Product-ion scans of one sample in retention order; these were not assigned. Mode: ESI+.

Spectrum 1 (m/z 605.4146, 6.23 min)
M/Z | int
----- | -----
605.4207 | 100
437.2247 | 5
531.9514 | 3
219.1687 | 3
442.8593 | 3
447.0284 | 3
351.0887 | 3
420.1664 | 3
507.9799 | 3
242.9070 | 2
417.9783 | 2
301.2110 | 2
309.2505 | 2
238.9741 | 2
442.4531 | 2
325.1984 | 2
372.1537 | 2
602.3751 | 2
603.6459 | 2
136.9697 | 2
270.7532 | 2
310.9048 | 2
330.8545 | 2
444.8553 | 2
303.8143 | 2
332.8523 | 2
287.1604 | 2
324.1870 | 2

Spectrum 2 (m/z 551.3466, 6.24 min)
M/Z | int
----- | -----
465.2442 | 100
313.1814 | 96
287.1514 | 69
127.0385 | 67
303.1382 | 58
199.0915 | 53
215.0864 | 51
156.0775 | 47
275.1365 | 45
117.9628 | 44
295.1688 | 42
501.1840 | 42
289.1573 | 42
465.1569 | 42
387.8004 | 41
216.1002 | 40
243.1149 | 40
261.0942 | 40
307.8625 | 40
271.1504 | 39
209.0861 | 38
242.8884 | 38
425.2255 | 38
145.8949 | 37
150.8919 | 37
155.0665 | 37
313.2114 | 37
331.1768 | 37

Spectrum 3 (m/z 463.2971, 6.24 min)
M/Z | int
----- | -----
463.3024 | 100
377.1887 | 28
111.0373 | 14
429.7263 | 10
461.0022 | 9
341.3965 | 8
144.0400 | 8
382.3129 | 8
215.0628 | 8
216.0827 | 8
120.0865 | 7
199.0920 | 7
346.1793 | 7
357.3633 | 7
378.2468 | 7
125.0643 | 7
130.9573 | 7
420.7173 | 7
134.9922 | 7
156.0735 | 7
315.1765 | 7
401.3253 | 7
133.0681 | 6
352.7988 | 6
378.9268 | 6
131.0758 | 6
188.0669 | 6
342.2429 | 6

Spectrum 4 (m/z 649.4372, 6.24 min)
M/Z | int
----- | -----
649.4424 | 100
291.2324 | 17
607.3813 | 14
319.1501 | 12
518.3638 | 12
453.0072 | 12
413.8825 | 11
647.4419 | 11
110.0955 | 11
319.1750 | 11
498.1230 | 11
615.4395 | 11
322.0689 | 10
226.2228 | 10
322.0225 | 10
285.3050 | 9
464.7706 | 9
398.9086 | 9
478.7339 | 9
604.4041 | 9
330.8834 | 9
585.1964 | 9
366.9576 | 8
436.1621 | 8
164.1488 | 8
582.1189 | 8
185.0130 | 7
513.2106 | 7

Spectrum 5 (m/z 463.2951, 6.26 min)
M/Z | int
----- | -----
463.3002 | 100
337.1552 | 14
111.0415 | 12
127.0339 | 11
377.1954 | 10
199.0934 | 9
227.1937 | 7
224.9044 | 7
278.1822 | 7
378.2256 | 6
400.3408 | 6
123.1197 | 6
156.0750 | 6
421.1581 | 6
347.3133 | 6
374.2992 | 6
391.1981 | 5
240.1015 | 5
315.0637 | 5
437.0435 | 5
144.0949 | 5
454.5036 | 5
77.9380 | 5
255.9736 | 5
216.2435 | 5
294.9293 | 5
338.7206 | 5
169.8510 | 5

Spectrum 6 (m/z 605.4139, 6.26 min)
M/Z | int
----- | -----
605.4227 | 100
315.1873 | 95
394.1601 | 26
249.1696 | 25
189.0113 | 23
318.0486 | 23
128.9605 | 21
202.8815 | 21
280.1809 | 20
294.1368 | 20
313.2090 | 20
263.1597 | 19
329.2155 | 19
440.1783 | 19
312.1800 | 18
345.1097 | 17
439.9486 | 17
302.1265 | 17
316.2408 | 17
538.3790 | 16
310.0805 | 15
361.2794 | 15
543.3644 | 15
602.4236 | 15
274.9086 | 15
325.1588 | 14
394.2510 | 14
417.7259 | 14

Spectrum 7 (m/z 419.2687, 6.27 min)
M/Z | int
----- | -----
285.0628 | 100
293.1335 | 100
417.6770 | 84
133.0887 | 79
171.0516 | 76
389.2204 | 73
129.0532 | 71
339.2271 | 71
175.0840 | 69
307.1434 | 69
212.1275 | 68
146.9980 | 65
308.1523 | 65
362.2031 | 65
127.0374 | 60
379.0506 | 60
334.1716 | 58
273.1788 | 53
275.1463 | 53
303.1311 | 53
327.1754 | 52
348.2190 | 52
377.1541 | 52
406.9870 | 52
219.1803 | 50
237.9628 | 50
283.0970 | 50
377.2083 | 48

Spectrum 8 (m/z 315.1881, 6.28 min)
M/Z | int
----- | -----
169.0914 | 100
184.0992 | 64
156.0079 | 52
196.0009 | 50
154.0155 | 49
162.8535 | 49
162.0544 | 46
103.0466 | 44
119.0896 | 43
126.0278 | 43
141.0223 | 42
169.0377 | 42
105.0322 | 41
187.0954 | 41
228.0047 | 41
234.8995 | 41
246.1223 | 40
260.1143 | 40
95.0843 | 39
279.0629 | 39
168.0919 | 37
168.9187 | 37
217.0435 | 37
174.1268 | 36
285.1371 | 35
155.0201 | 34
296.9155 | 34
185.1187 | 33

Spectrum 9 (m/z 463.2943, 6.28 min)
M/Z | int
----- | -----
463.3005 | 100
337.1693 | 22
232.9208 | 14
377.2551 | 13
255.7606 | 12
299.0698 | 12
154.0897 | 11
327.9323 | 11
143.9517 | 11
321.2089 | 10
162.0037 | 10
185.1079 | 10
235.0673 | 10
120.0298 | 9
338.1662 | 9
377.1782 | 9
391.2024 | 9
142.0073 | 9
261.1137 | 9
157.0613 | 9
389.2444 | 8
347.2024 | 8
379.2448 | 8
243.1089 | 8
353.4274 | 8
378.1990 | 7
221.1445 | 7
292.9129 | 7

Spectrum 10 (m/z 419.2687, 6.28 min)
M/Z | int
----- | -----
419.2715 | 100
154.1193 | 17
238.8850 | 12
142.0642 | 11
155.0688 | 11
278.9266 | 11
286.8740 | 11
293.1378 | 11
112.0485 | 11
133.0590 | 11
160.9616 | 11
212.8502 | 11
313.3666 | 11
216.0594 | 10
259.1234 | 10
416.2590 | 10
156.0452 | 10
154.9408 | 9
272.1701 | 9
324.1586 | 9
341.2753 | 9
187.0900 | 9
389.2326 | 9
127.0353 | 9
161.1258 | 9
276.1380 | 8
305.0474 | 8
366.1500 | 8

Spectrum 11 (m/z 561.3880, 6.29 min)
M/Z | int
----- | -----
561.3959 | 100
532.2961 | 24
220.9303 | 20
430.4861 | 20
455.3447 | 20
259.0945 | 19
315.1908 | 19
159.0805 | 18
283.1542 | 18
315.2403 | 18
179.0889 | 17
281.1849 | 17
295.2442 | 16
372.1693 | 16
163.9628 | 16
334.6743 | 16
521.3229 | 16
559.3343 | 16
325.1125 | 15
346.3425 | 15
470.0984 | 15
356.8482 | 15
243.9413 | 14
550.9212 | 14
155.0696 | 14
559.4943 | 14
313.0460 | 14
476.1986 | 13

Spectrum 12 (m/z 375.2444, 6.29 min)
M/Z | int
----- | -----
311.2978 | 100
99.9844 | 67
127.0375 | 67
305.0439 | 64
343.1679 | 56
207.0878 | 55
312.2939 | 55
102.0906 | 52
210.1149 | 51
357.2281 | 51
259.1586 | 50
316.2200 | 49
90.8793 | 44
315.2050 | 43
145.0523 | 42
303.2007 | 42
264.1393 | 41
123.1135 | 38
219.0951 | 37
249.1102 | 37
368.0224 | 36
184.1046 | 34
302.1965 | 31
318.8694 | 31
368.3279 | 31
203.1568 | 30

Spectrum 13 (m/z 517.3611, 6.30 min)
M/Z | int
----- | -----
513.9190 | 100
190.9649 | 95
437.1564 | 82
89.0030 | 75
309.9441 | 75
370.7614 | 75
124.0492 | 73
175.9887 | 73
275.1169 | 73
451.2257 | 73
436.7902 | 71
181.0440 | 70
328.9097 | 70
331.2132 | 68
266.1259 | 66
349.1894 | 64
457.7986 | 64
287.1842 | 62
477.2720 | 62
115.0283 | 59
500.0932 | 59
129.0511 | 57
363.0487 | 55
301.1870 | 52
430.1268 | 52
387.1737 | 50
343.0094 | 46
360.7314 | 46

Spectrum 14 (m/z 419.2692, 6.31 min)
M/Z | int
----- | -----
215.0512 | 100
313.2010 | 93
202.1085 | 89
232.9846 | 89
293.1446 | 88
184.1126 | 74
370.1638 | 74
133.0636 | 72
145.0475 | 70
296.8812 | 68
304.7172 | 67
282.1302 | 65
131.0804 | 63
146.0657 | 61
417.2789 | 60
109.1079 | 56
370.7729 | 51
200.8710 | 49
231.0412 | 49
309.0442 | 49
310.0072 | 46
217.0846 | 32
243.1244 | 32
414.8268 | 28
219.7555 | 23
417.4538 | 19

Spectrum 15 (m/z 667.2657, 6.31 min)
M/Z | int
----- | -----
623.3010 | 100
312.1310 | 84
510.3291 | 82
386.0849 | 77
370.0663 | 76
372.0925 | 74
200.9528 | 70
472.7950 | 69
659.4190 | 66
429.1326 | 65
431.1429 | 65
381.1503 | 62
598.1816 | 62
665.4204 | 62
348.9849 | 61
371.1046 | 61
481.7962 | 61
483.1996 | 61
175.0736 | 59
264.1845 | 59
301.1352 | 59
535.2068 | 59
608.9294 | 58
233.8725 | 57
249.9371 | 55
302.1377 | 55
640.2404 | 55
260.0919 | 54

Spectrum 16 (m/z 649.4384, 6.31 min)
M/Z | int
----- | -----
280.1930 | 100
375.2359 | 86
263.0405 | 60
109.0980 | 55
403.1458 | 53
336.0922 | 52
134.1011 | 51
412.3737 | 51
208.1088 | 48
328.1702 | 48
219.1599 | 47
298.0552 | 47
468.8563 | 47
224.1233 | 46
288.0416 | 46
394.2514 | 46
538.3945 | 46
176.0283 | 44
259.1138 | 44
169.0946 | 43
207.9738 | 43
239.1035 | 43
281.1777 | 43
341.1944 | 43
347.2098 | 43
442.7967 | 43
334.0790 | 42
431.2173 | 42

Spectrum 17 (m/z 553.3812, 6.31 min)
M/Z | int
----- | -----
551.3614 | 100
148.8306 | 29
115.9631 | 28
313.1761 | 27
445.1873 | 26
354.3367 | 26
420.7829 | 26
321.8263 | 25
314.1704 | 25
375.2513 | 25
93.0668 | 24
287.9436 | 24
169.0920 | 24
338.1790 | 24
495.3419 | 24
221.1475 | 23
189.0416 | 22
380.3386 | 22
535.3127 | 22
114.8853 | 22
318.9832 | 22
271.1563 | 21
139.0696 | 21
206.8731 | 21
277.9169 | 21
332.8452 | 21
451.9913 | 20
496.2460 | 20

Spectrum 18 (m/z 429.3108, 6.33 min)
M/Z | int
----- | -----
429.3172 | 100
311.2908 | 12
216.1274 | 9
321.2120 | 9
307.1399 | 8
289.6888 | 8
352.4174 | 8
200.9978 | 8
145.0573 | 7
191.0087 | 7
101.9423 | 7
160.0813 | 7
305.1722 | 7
202.1081 | 7
121.0918 | 7
144.0758 | 7
359.2620 | 7
336.8622 | 7
90.9722 | 6
150.0129 | 6
272.1501 | 6
370.2552 | 6
194.1159 | 6
211.1373 | 6
414.5102 | 6
210.0974 | 6
237.1467 | 6
330.9955 | 6

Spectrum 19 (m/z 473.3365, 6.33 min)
M/Z | int
----- | -----
473.3426 | 100
150.1007 | 18
418.0066 | 17
215.0889 | 15
234.9114 | 15
81.9653 | 14
272.3307 | 14
285.1502 | 14
177.1655 | 13
470.3654 | 13
305.1513 | 13
380.1907 | 13
150.0836 | 13
367.2358 | 13
291.9527 | 12
298.8871 | 12
455.3017 | 12
414.8223 | 12
143.8561 | 12
322.9338 | 12
361.1697 | 12
462.7901 | 11
405.8755 | 11
157.1036 | 11
418.3403 | 11
178.0833 | 10
198.0093 | 10
256.9138 | 10

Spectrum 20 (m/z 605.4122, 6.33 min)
M/Z | int
----- | -----
301.1521 | 100
306.8992 | 80
179.9181 | 77
337.8237 | 77
293.1375 | 73
129.9910 | 71
269.1735 | 71
483.0941 | 70
488.0810 | 70
600.6174 | 70
166.0926 | 66
129.0554 | 64
473.1192 | 63
138.0386 | 60
245.0957 | 60
527.6904 | 60
555.1051 | 60
351.2862 | 59
373.0636 | 59
524.2075 | 57
537.3911 | 57
261.2163 | 56
331.2241 | 51
361.2340 | 51
503.9815 | 51
459.3880 | 49
432.8137 | 47
515.1058 | 44

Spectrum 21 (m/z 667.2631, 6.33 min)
M/Z | int
----- | -----
184.0746 | 100
667.2693 | 95
301.0830 | 73
281.9361 | 71
283.1874 | 70
663.4264 | 70
209.9012 | 69
184.0557 | 65
398.2130 | 64
593.6962 | 64
493.2659 | 62
190.2337 | 61
274.0908 | 61
327.0638 | 61
232.0162 | 60
338.1054 | 59
664.4778 | 59
370.0829 | 58
535.5885 | 58
665.4508 | 55
545.3519 | 54
260.0338 | 52
585.2009 | 51
163.9270 | 50
632.5073 | 50
255.2258 | 49
311.2838 | 49
514.7626 | 49

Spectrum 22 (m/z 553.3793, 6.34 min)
M/Z | int
----- | -----
551.3478 | 100
313.1882 | 53
303.1484 | 33
450.2448 | 32
551.6403 | 32
310.0665 | 30
312.1694 | 29
350.1754 | 29
224.8417 | 28
158.8849 | 28
368.8701 | 27
425.2076 | 27
121.0940 | 26
353.0716 | 26
102.0870 | 26
271.1528 | 26
354.3481 | 26
265.9146 | 25
447.2638 | 23
422.1677 | 22
302.1373 | 21
545.9331 | 21
298.0652 | 21
285.8632 | 20
430.3906 | 20
452.8036 | 20
458.8592 | 19
133.9788 | 18

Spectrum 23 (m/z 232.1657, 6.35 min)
M/Z | int
----- | -----
216.1364 | 100
232.1674 | 94
217.1434 | 72
134.0940 | 15
146.0930 | 14
186.0881 | 13
202.1166 | 12
119.0895 | 11
145.8780 | 9
106.0585 | 9
170.0119 | 9
120.0842 | 8
139.0037 | 8
201.1082 | 8
118.0989 | 8
143.0883 | 8
155.0793 | 8
174.0872 | 8
218.1436 | 8
122.0640 | 7
159.1074 | 7
201.1473 | 7
144.0757 | 7
118.0665 | 7
134.0617 | 7
205.9120 | 7
216.0942 | 7
230.0738 | 7

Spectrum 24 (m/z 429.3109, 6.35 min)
M/Z | int
----- | -----
301.8433 | 100
394.1521 | 91
225.1552 | 89
59.9782 | 75
196.0926 | 75
202.1040 | 72
287.2648 | 72
261.1250 | 70
305.0817 | 70
142.9051 | 69
149.0588 | 69
340.2278 | 69
121.1006 | 66
239.1432 | 66
238.0825 | 62
340.1947 | 62
155.0645 | 61
158.1105 | 61
181.0598 | 61
266.1873 | 52
166.0694 | 50
427.4144 | 48
303.3009 | 47
178.9795 | 44
230.8746 | 44
253.1314 | 41
357.0132 | 39
228.8467 | 33

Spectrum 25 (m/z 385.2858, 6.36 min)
M/Z | int
----- | -----
187.9510 | 100
311.3040 | 98
340.8521 | 96
177.0383 | 92
85.0408 | 81
105.0892 | 81
100.9799 | 79
221.8641 | 76
164.1156 | 74
215.0714 | 74
272.0482 | 72
380.8896 | 72
156.8866 | 70
306.0977 | 70
116.1151 | 68
339.1529 | 68
167.1871 | 66
280.9343 | 66
327.1753 | 66
102.0870 | 62
240.8236 | 62
271.1232 | 62
140.1442 | 60
262.3208 | 59
307.1328 | 57
331.2019 | 57
343.7872 | 57
238.0149 | 55

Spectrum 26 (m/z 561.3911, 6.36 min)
M/Z | int
----- | -----
561.3968 | 100
293.1697 | 13
337.2130 | 10
527.4891 | 10
164.1156 | 9
202.1026 | 9
532.0107 | 9
382.0130 | 9
497.2657 | 9
468.3128 | 8
233.0572 | 8
458.5010 | 8
550.8364 | 8
103.0708 | 7
168.9805 | 7
220.8572 | 7
433.7914 | 7
415.1060 | 7
468.8341 | 7
374.0912 | 7
436.8396 | 7
472.2190 | 7
185.1374 | 7
506.6077 | 7
195.1934 | 6
471.1686 | 6
129.1006 | 6
181.0224 | 6

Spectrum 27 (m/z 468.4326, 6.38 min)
M/Z | int
----- | -----
368.3496 | 100
311.2917 | 85
369.3519 | 31
468.4394 | 27
102.0920 | 20
312.2971 | 14
328.3173 | 11
370.3535 | 8
309.1037 | 5
311.2420 | 5
354.2136 | 5
364.2481 | 4
256.1713 | 4
284.7977 | 4
394.3675 | 4

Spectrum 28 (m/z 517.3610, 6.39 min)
M/Z | int
----- | -----
517.3668 | 100
309.8495 | 14
343.1789 | 12
205.8295 | 12
229.0156 | 11
289.1134 | 11
362.9918 | 10
123.1154 | 10
124.1179 | 10
133.0291 | 10
240.0955 | 9
450.7818 | 9
295.2818 | 9
323.1201 | 9
128.9538 | 9
339.1680 | 8
515.4949 | 8
129.9820 | 8
308.1456 | 8
314.1669 | 8
344.1604 | 8
463.0304 | 8
246.8065 | 8
356.0666 | 8
359.2548 | 8
288.8766 | 7
515.2509 | 7
297.2379 | 7

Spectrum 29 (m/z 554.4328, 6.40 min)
M/Z | int
----- | -----
340.3210 | 100
283.2609 | 70
341.3217 | 31
342.3199 | 13
284.2620 | 13
123.1175 | 11
102.0881 | 10
115.0369 | 9
300.2828 | 9
367.3401 | 7
358.7798 | 6
422.4067 | 6
151.1000 | 6
297.2621 | 6
191.9178 | 5
330.6919 | 5
95.0829 | 5
133.0499 | 5
313.1891 | 5
282.1772 | 5
302.1443 | 5
311.0561 | 5
497.4175 | 5
131.0007 | 5
208.0084 | 5
285.2704 | 5
421.2527 | 5
76.0311 | 5

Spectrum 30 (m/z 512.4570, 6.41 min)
M/Z | int
----- | -----
368.3549 | 100
311.2961 | 39
412.9481 | 33
102.0908 | 31
205.0792 | 30
244.1249 | 30
158.9612 | 28
128.1077 | 26
140.8971 | 25
106.9152 | 24
297.2381 | 24
311.9062 | 23
312.3211 | 23
410.2507 | 23
396.1430 | 22
494.4698 | 22
416.4542 | 22
328.7727 | 21
457.0071 | 21
77.1092 | 20
105.0753 | 20
117.0954 | 20
255.1530 | 20
389.2485 | 20
296.8779 | 20
510.1540 | 20
325.1916 | 19
422.9989 | 19

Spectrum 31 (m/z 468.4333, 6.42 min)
M/Z | int
----- | -----
311.2938 | 100
368.3495 | 82
102.0913 | 35
369.3568 | 25
312.2973 | 22
468.4396 | 18
328.3179 | 12
412.3792 | 6
95.0833 | 4
128.1064 | 4
123.1142 | 4
310.3126 | 4
314.3046 | 4

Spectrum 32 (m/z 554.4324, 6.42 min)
M/Z | int
----- | -----
340.3179 | 100
283.2627 | 48
313.1817 | 24
102.0899 | 21
284.2748 | 16
341.3546 | 15
276.0388 | 14
273.1463 | 13
117.0868 | 13
301.0455 | 12
115.0334 | 12
128.9604 | 11
177.7862 | 11
368.3330 | 11
552.3519 | 11
51.9128 | 11
60.9938 | 11
131.0782 | 11
332.0324 | 11
301.2700 | 11
366.3424 | 11
201.1646 | 10
250.1795 | 10
260.8854 | 10
273.1167 | 10
367.3203 | 10
465.7542 | 10
123.1178 | 10

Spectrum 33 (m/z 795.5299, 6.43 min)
M/Z | int
----- | -----
795.5416 | 100
614.3394 | 8
252.8690 | 7
642.8621 | 7
624.3850 | 6
344.1015 | 6
350.1721 | 6
469.9172 | 6
587.7757 | 6
629.6680 | 6
762.7706 | 6
562.9041 | 6
712.5038 | 6
164.9200 | 6
246.1660 | 5
621.2308 | 5
630.0027 | 5
341.2423 | 5
405.1546 | 5
646.5716 | 5
507.2718 | 5
583.2773 | 5
661.2042 | 5
430.8786 | 5
692.5206 | 5
304.3005 | 4
328.7510 | 4
572.3831 | 4

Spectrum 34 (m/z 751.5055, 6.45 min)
M/Z | int
----- | -----
269.8634 | 100
501.8576 | 86
244.8438 | 83
625.3405 | 74
311.2984 | 71
525.7042 | 71
102.0932 | 69
328.8558 | 66
376.8147 | 65
553.3797 | 65
577.5137 | 65
273.7454 | 63
407.4737 | 63
685.3844 | 63
739.7222 | 60
605.1684 | 58
605.9962 | 58
167.1668 | 57
631.4025 | 57
708.0111 | 57
743.6413 | 57
687.4547 | 55
503.0712 | 54
541.5388 | 52
545.7155 | 52
569.3159 | 52
133.0935 | 51
332.9798 | 51

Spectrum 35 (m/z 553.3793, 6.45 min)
M/Z | int
----- | -----
340.3182 | 100
313.1772 | 74
283.2608 | 73
551.3433 | 49
115.0348 | 46
341.3288 | 39
155.0028 | 36
302.1551 | 35
276.0554 | 34
83.0393 | 32
117.9552 | 32
184.8752 | 31
102.0932 | 30
206.0809 | 30
261.0302 | 30
156.0727 | 28
224.0668 | 28
315.1945 | 28
344.9143 | 27
297.2347 | 26
185.8968 | 25
297.1386 | 25
341.3078 | 25
241.1300 | 25
369.1078 | 25
259.1363 | 23
215.1126 | 23
311.2141 | 23

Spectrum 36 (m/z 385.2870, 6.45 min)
M/Z | int
----- | -----
385.2904 | 100
159.9708 | 38
203.1144 | 37
97.1018 | 33
131.0805 | 32
265.1042 | 31
324.3397 | 30
155.8838 | 30
204.0885 | 28
204.1198 | 28
251.0760 | 28
105.0648 | 27
241.9373 | 27
265.9086 | 27
321.9086 | 27
150.0961 | 26
140.8948 | 25
383.3436 | 23
210.8023 | 23
171.1091 | 22
200.8288 | 22
98.9859 | 21
255.1181 | 21
291.8716 | 21
317.2226 | 21
122.0929 | 20
196.9021 | 20
198.1357 | 20

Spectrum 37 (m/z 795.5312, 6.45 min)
M/Z | int
----- | -----
568.4518 | 100
509.7495 | 95
155.0548 | 84
402.2393 | 84
388.9305 | 80
587.7372 | 76
421.1997 | 73
644.9836 | 73
183.0340 | 69
495.7631 | 67
77.0498 | 65
288.9241 | 65
468.4472 | 65
753.5089 | 65
385.2807 | 64
744.8902 | 64
368.3625 | 62
373.2262 | 62
381.7142 | 62
568.0486 | 62
425.7544 | 60
577.4994 | 60
793.5450 | 60
355.2785 | 58
450.1780 | 58
652.0494 | 58
207.0965 | 56
268.0616 | 56

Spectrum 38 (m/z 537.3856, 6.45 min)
M/Z | int
----- | -----
340.8307 | 100
193.0860 | 94
201.0912 | 92
281.0482 | 92
129.9776 | 86
257.1185 | 86
213.9611 | 84
535.3407 | 84
263.0601 | 82
535.2762 | 80
368.3510 | 78
390.2820 | 78
170.9113 | 76
333.2305 | 76
339.3588 | 76
382.8501 | 76
446.9405 | 76
235.1376 | 74
320.8167 | 72
322.2551 | 72
433.9913 | 72
451.1329 | 72
338.3622 | 70
245.0837 | 68
501.9870 | 68
330.7933 | 66
459.1499 | 66
535.4190 | 62

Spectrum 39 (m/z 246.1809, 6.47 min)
M/Z | int
----- | -----
230.1539 | 100
246.1848 | 87
231.1593 | 33
216.1360 | 28
214.1245 | 10
215.1273 | 9
232.1647 | 7
189.1124 | 7
200.1038 | 5
221.1018 | 4
188.1429 | 4

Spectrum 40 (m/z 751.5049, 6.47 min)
M/Z | int
----- | -----
261.2198 | 100
310.2141 | 94
227.1730 | 92
308.8239 | 92
380.1097 | 90
177.1100 | 88
470.3315 | 88
703.4529 | 87
367.1257 | 83
389.0559 | 83
85.1052 | 81
664.9661 | 81
674.1852 | 81
394.3542 | 79
405.8279 | 79
439.2063 | 79
739.9059 | 79
742.0189 | 79
410.2223 | 77
566.6497 | 77
632.9587 | 77
543.1702 | 75
646.8803 | 75
694.4501 | 75
188.0414 | 73
406.3172 | 73
465.1572 | 73
352.8477 | 71

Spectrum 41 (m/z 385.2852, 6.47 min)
M/Z | int
----- | -----
385.2871 | 100
309.2091 | 39
60.0353 | 30
141.0648 | 30
229.1211 | 28
255.1689 | 28
105.0689 | 25
197.0165 | 25
316.2023 | 25
196.0929 | 24
233.1882 | 23
315.1308 | 23
215.1884 | 22
121.0985 | 21
185.1106 | 21
206.0380 | 20
310.2141 | 20
332.8671 | 20
369.2300 | 20
147.8924 | 19
253.0367 | 19
127.9568 | 19
236.0234 | 19
250.8474 | 19
293.1685 | 19
299.0388 | 18
95.0804 | 18
345.1471 | 18

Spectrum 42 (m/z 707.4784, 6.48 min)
M/Z | int
----- | -----
707.4884 | 100
133.0843 | 4
234.1101 | 3
553.2924 | 3
419.1880 | 3
705.5101 | 3
266.1682 | 3
446.4691 | 3
375.8068 | 3
425.3477 | 2
361.0605 | 2
369.3333 | 2
533.1460 | 2
538.7029 | 2
544.8414 | 2
653.7681 | 2
380.7542 | 2
513.1613 | 2
584.5469 | 2
705.1591 | 2
131.0052 | 2
157.0963 | 2
287.1606 | 2
688.0755 | 2
690.8506 | 2
469.6928 | 2
268.0680 | 2
309.2053 | 2

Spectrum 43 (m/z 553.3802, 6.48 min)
M/Z | int
----- | -----
206.0731 | 100
204.0631 | 64
313.1791 | 57
309.2060 | 42
218.0867 | 39
551.3436 | 39
203.0769 | 37
123.1154 | 30
303.8562 | 28
477.2764 | 27
110.1040 | 26
117.9567 | 26
226.1212 | 25
119.0810 | 23
415.1512 | 23
468.2144 | 23
112.8569 | 22
247.1037 | 22
368.8782 | 22
132.9879 | 21
175.0736 | 21
180.9128 | 20
266.1422 | 20
118.0688 | 20
314.1722 | 20
130.9506 | 19
553.3813 | 19
149.0177 | 18

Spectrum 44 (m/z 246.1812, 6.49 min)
M/Z | int
----- | -----
230.1527 | 100
246.1841 | 76
231.1592 | 42
216.1352 | 15
215.1302 | 13
201.1118 | 8
232.1627 | 7
217.1350 | 6
221.0998 | 6
214.1226 | 5
189.1157 | 5
146.0936 | 4
174.1275 | 4

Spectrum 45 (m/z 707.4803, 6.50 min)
M/Z | int
----- | -----
707.4889 | 100
390.2932 | 5
238.9432 | 5
655.6314 | 4
684.9405 | 4
426.3576 | 4
136.0766 | 4
403.2014 | 4
444.9265 | 4
635.2184 | 4
300.0927 | 4
574.8803 | 4
309.2119 | 3
230.9291 | 3
562.1192 | 3
702.6500 | 3
284.8714 | 3
353.2362 | 3
417.8439 | 3
435.3725 | 3
703.8693 | 3
705.4596 | 3
137.0652 | 3
443.2069 | 3
311.2698 | 3
356.8968 | 3
473.7559 | 3
510.9043 | 3

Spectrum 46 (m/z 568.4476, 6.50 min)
M/Z | int
----- | -----
368.3501 | 100
311.2914 | 87
369.3529 | 30
312.2938 | 21
102.0901 | 20
123.1153 | 19
370.3500 | 10
394.3655 | 5
565.3754 | 4
368.2801 | 4

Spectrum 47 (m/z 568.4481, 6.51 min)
M/Z | int
----- | -----
311.2932 | 100
368.3496 | 90
102.0912 | 32
369.3538 | 28
123.1147 | 26
312.2971 | 15
313.3008 | 8
394.3640 | 8
103.0933 | 5
177.1600 | 4

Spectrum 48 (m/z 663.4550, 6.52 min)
M/Z | int
----- | -----
663.4623 | 100
377.1731 | 4
383.1417 | 3
481.2534 | 3
252.0556 | 2
309.1960 | 2
111.0372 | 2
328.0722 | 2
600.4120 | 2
489.7442 | 2
645.5836 | 2
118.9548 | 2
409.1377 | 2
438.3007 | 2
513.9631 | 2
310.2029 | 2
375.6979 | 2
571.9390 | 2
576.5369 | 2
162.8456 | 2
311.2555 | 2
312.8905 | 2
338.7569 | 2
462.1091 | 2
607.4017 | 2
162.8837 | 1
645.4370 | 1
649.1336 | 1

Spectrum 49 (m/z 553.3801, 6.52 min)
M/Z | int
----- | -----
313.1769 | 100
309.2105 | 69
267.1817 | 60
399.9582 | 56
500.4038 | 56
163.0819 | 53
551.3364 | 51
524.1342 | 49
310.2099 | 46
329.2413 | 46
127.0328 | 45
216.9932 | 45
215.0245 | 44
342.8723 | 44
344.0896 | 44
117.9561 | 43
156.8889 | 43
395.2354 | 41
526.3876 | 41
551.3967 | 41
195.0680 | 40
278.1089 | 40
115.0729 | 39
462.2888 | 39
497.2875 | 39
128.9558 | 38
220.1684 | 37
226.9415 | 37

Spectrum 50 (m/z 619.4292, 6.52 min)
M/Z | int
----- | -----
619.4359 | 100
438.2378 | 5
437.2488 | 5
605.3529 | 4
249.0280 | 3
411.1330 | 3
313.1792 | 3
494.1588 | 3
575.3666 | 3
577.4548 | 3
567.0513 | 3
347.1535 | 3
520.2953 | 3
317.2005 | 3
346.8828 | 3
157.0835 | 3
221.1352 | 3
349.2185 | 3
405.2057 | 3
617.2274 | 3
236.1024 | 3
459.2383 | 3
59.0721 | 3
278.9825 | 3
116.9853 | 2
508.9486 | 2
516.3801 | 2
443.2022 | 2

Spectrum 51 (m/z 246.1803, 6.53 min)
M/Z | int
----- | -----
230.1556 | 100
231.1569 | 72
216.1381 | 31
142.9811 | 27
190.1402 | 27
189.0905 | 25
232.1676 | 25
148.9615 | 22
188.1474 | 21
213.9285 | 21
158.0954 | 20
126.9453 | 19
162.9065 | 19
162.9777 | 19
172.1100 | 19
107.0838 | 18
201.1105 | 18
215.1344 | 18
217.1369 | 17
155.0024 | 17
229.7779 | 16
189.1152 | 15
186.1353 | 15
186.0918 | 14
221.1056 | 13
176.1124 | 13
211.0821 | 13
232.0705 | 12

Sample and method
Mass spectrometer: maXis
Extract: methanol
Run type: standard
Dose: 10 µM
Study: NIH Pharmacologically Active Library
MassIVE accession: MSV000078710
